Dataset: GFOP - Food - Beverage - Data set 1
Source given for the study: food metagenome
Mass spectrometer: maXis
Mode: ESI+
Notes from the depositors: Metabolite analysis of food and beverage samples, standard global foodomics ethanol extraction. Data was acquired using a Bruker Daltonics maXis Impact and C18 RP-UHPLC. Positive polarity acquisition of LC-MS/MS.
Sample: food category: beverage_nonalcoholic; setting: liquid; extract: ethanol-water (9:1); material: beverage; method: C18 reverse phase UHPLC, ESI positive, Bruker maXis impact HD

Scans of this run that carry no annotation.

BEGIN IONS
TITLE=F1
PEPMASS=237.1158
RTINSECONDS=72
108.079 44
154.091 51
160.073 40
162.090 44
163.097 47
172.072 46
177.095 33
183.066 33
184.074 34
185.110 69
190.084 31
198.090 100
212.067 31
226.084 41
END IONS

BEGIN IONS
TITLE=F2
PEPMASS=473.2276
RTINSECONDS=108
160.074 12
161.078 4
267.143 6
309.191 13
310.201 5
325.189 7
327.205 100
328.209 19
329.212 8
369.219 9
370.223 6
473.232 30
END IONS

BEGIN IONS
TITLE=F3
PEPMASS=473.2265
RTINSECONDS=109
160.075 17
309.196 14
310.198 4
327.206 100
328.205 16
369.220 10
411.225 5
473.227 36
END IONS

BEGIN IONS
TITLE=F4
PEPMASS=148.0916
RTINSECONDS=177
130.063 100
131.065 6
133.049 8
143.071 5
END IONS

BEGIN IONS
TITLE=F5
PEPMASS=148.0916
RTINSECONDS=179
103.052 5
130.063 100
131.066 9
133.050 8
143.070 4
END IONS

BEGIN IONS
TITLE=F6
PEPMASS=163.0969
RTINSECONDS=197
82.064 6
108.079 6
117.055 53
118.063 22
130.062 20
145.049 35
146.057 55
148.036 10
156.060 5
158.059 17
159.063 10
160.073 100
161.046 7
161.076 11
END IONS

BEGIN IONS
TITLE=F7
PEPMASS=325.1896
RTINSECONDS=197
160.072 10
166.120 4
172.072 5
173.081 5
174.086 4
184.072 7
185.080 3
186.089 8
253.130 9
264.140 4
279.148 4
307.177 19
308.180 4
325.190 100
END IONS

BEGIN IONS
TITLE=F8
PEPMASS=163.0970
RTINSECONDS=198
82.064 6
91.053 6
108.079 6
117.055 46
118.062 19
130.063 19
145.050 33
146.057 65
147.063 11
148.037 8
158.058 23
159.064 6
160.073 100
161.077 11
END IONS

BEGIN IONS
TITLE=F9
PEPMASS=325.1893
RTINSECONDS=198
160.073 22
166.120 5
172.073 10
173.080 4
184.073 9
186.089 7
189.076 4
198.089 5
253.131 9
264.135 3
279.147 4
307.178 28
308.182 6
325.189 100
END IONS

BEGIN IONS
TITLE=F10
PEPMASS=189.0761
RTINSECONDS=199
117.055 45
118.062 26
130.063 16
145.050 29
146.057 96
147.063 12
158.057 20
160.073 60
161.076 7
174.052 100
175.056 10
189.074 12
END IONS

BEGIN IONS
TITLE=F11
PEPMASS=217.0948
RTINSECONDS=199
117.055 13
145.050 21
146.057 6
160.073 100
161.077 11
172.074 5
173.072 9
188.069 22
189.100 10
191.056 4
END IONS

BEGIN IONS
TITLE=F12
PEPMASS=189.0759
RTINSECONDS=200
91.054 4
117.055 41
118.063 27
130.063 20
145.050 28
146.057 100
147.062 9
158.058 17
160.073 53
161.076 7
174.052 99
175.056 8
189.074 8
END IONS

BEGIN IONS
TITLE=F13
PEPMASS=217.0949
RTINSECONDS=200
117.055 14
145.050 23
146.057 4
160.074 100
161.077 11
172.071 5
173.070 8
188.069 20
188.091 9
189.099 11
191.055 6
END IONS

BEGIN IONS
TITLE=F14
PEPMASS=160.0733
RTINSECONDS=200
80.049 5
82.064 6
91.052 5
108.079 6
117.055 44
118.063 16
130.063 19
136.110 4
145.050 32
146.058 59
147.064 6
148.037 9
158.058 23
160.073 100
END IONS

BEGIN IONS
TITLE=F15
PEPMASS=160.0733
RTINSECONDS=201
80.049 6
82.064 6
91.053 6
108.079 8
117.055 53
118.063 19
130.063 21
145.050 35
146.057 67
147.065 6
148.037 8
149.044 4
158.058 22
160.073 100
END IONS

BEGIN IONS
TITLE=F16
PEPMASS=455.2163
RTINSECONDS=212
82.065 1
94.063 1
95.072 5
110.094 1
136.110 26
137.112 3
284.096 2
320.112 2
395.193 1
437.211 2
455.216 100
END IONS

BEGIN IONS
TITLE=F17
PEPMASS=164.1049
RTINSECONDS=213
82.064 14
91.052 6
110.094 20
117.055 45
118.062 21
130.063 18
145.050 29
146.058 78
147.062 10
148.037 6
158.057 29
159.064 5
160.073 100
161.077 10
END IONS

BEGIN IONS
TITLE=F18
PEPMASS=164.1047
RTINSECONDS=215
82.064 17
91.053 6
110.095 22
117.055 46
118.062 20
130.063 17
145.050 31
146.057 82
147.062 10
148.036 6
158.057 29
159.063 5
160.073 100
161.077 10
END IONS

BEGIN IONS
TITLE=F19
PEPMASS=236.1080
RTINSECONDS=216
108.079 16
158.058 16
166.120 15
171.094 100
182.105 19
183.066 11
196.073 17
196.101 14
198.089 26
209.092 23
212.068 23
224.068 25
226.083 47
227.090 32
END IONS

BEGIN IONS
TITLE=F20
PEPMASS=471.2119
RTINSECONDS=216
136.110 4
226.083 4
325.188 6
349.190 3
365.221 4
367.200 45
368.203 11
391.200 14
392.205 4
409.211 55
410.214 15
411.191 3
453.200 8
471.212 100
END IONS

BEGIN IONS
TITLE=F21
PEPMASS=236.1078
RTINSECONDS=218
108.079 18
166.120 24
171.094 100
182.105 26
183.064 18
196.073 20
196.102 20
198.088 36
209.092 24
212.068 36
224.069 33
225.075 19
226.083 68
227.091 38
END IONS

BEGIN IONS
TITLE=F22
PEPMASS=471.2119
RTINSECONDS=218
136.110 9
226.086 5
244.092 4
260.112 7
325.189 11
367.200 52
368.201 13
391.198 17
392.205 5
409.212 57
410.214 18
411.193 5
453.202 7
471.212 100
END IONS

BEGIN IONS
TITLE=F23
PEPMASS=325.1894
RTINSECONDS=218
160.073 30
172.074 14
174.089 7
184.072 15
186.089 11
197.010 5
198.089 10
215.022 6
251.116 6
253.131 17
266.148 5
307.178 26
309.194 21
325.190 100
END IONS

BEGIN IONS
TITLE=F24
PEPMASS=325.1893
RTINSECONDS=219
160.073 23
172.074 14
173.082 6
178.997 5
184.072 8
186.089 10
197.008 7
215.019 5
227.112 7
253.131 11
264.136 4
307.180 25
309.196 15
325.190 100
END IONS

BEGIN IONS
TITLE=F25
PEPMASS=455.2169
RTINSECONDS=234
110.094 5
136.109 1
160.074 7
162.089 2
168.136 2
186.091 2
200.105 4
202.083 3
228.063 2
244.094 3
309.194 18
310.198 5
395.195 2
455.217 100
END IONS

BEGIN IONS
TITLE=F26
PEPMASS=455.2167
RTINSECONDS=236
110.094 5
136.110 25
137.113 2
160.073 3
168.135 2
202.085 3
228.064 2
309.194 9
310.197 2
320.110 2
393.216 4
395.195 4
437.204 3
455.217 100
END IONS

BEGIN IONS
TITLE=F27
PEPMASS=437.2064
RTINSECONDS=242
150.125 3
166.121 3
168.135 4
196.073 4
197.081 4
198.088 9
211.061 8
226.084 45
227.087 8
252.063 5
270.073 23
271.078 3
393.217 6
437.206 100
END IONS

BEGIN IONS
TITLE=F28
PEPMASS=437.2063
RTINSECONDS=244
196.076 4
198.088 5
211.060 10
226.083 49
227.087 12
242.078 6
252.059 6
270.076 17
393.220 5
437.207 100
END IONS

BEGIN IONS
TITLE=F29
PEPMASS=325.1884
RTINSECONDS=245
136.110 18
158.057 5
172.075 6
323.174 100
325.186 12
END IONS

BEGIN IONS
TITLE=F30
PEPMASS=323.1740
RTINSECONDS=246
136.110 8
158.058 4
160.075 5
172.074 7
184.071 3
186.091 2
198.054 2
225.099 3
264.121 2
307.178 3
323.174 100
END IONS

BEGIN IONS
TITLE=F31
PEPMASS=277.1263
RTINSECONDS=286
68.996 4
111.006 20
115.037 39
129.016 17
133.047 36
139.000 44
157.009 6
157.047 100
158.051 7
185.042 5
END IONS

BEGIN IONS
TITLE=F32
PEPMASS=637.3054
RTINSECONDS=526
147.114 9
239.046 5
337.023 29
393.086 40
394.090 7
469.120 7
525.180 36
526.183 11
581.242 100
582.246 32
583.251 5
637.307 37
END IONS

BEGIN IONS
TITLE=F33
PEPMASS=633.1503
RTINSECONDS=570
223.061 8
224.060 5
225.053 7
299.060 8
300.064 8
301.057 13
355.069 15
356.070 14
357.069 23
358.066 7
361.026 5
372.096 5
373.097 6
633.152 100
END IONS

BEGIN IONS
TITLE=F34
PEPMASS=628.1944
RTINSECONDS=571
223.061 53
225.040 19
266.997 11
281.050 12
285.006 30
286.006 10
299.060 49
300.060 10
301.061 10
355.068 100
356.069 28
357.067 20
359.025 19
371.100 22
END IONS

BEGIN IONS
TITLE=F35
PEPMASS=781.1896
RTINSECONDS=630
184.071 100
356.066 6
357.067 6
597.485 4
781.188 46
END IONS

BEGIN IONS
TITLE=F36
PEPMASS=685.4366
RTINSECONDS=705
685.437 100
END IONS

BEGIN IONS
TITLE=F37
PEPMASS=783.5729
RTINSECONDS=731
412.349 6
577.518 5
599.504 5
715.583 100
716.591 62
717.595 11
END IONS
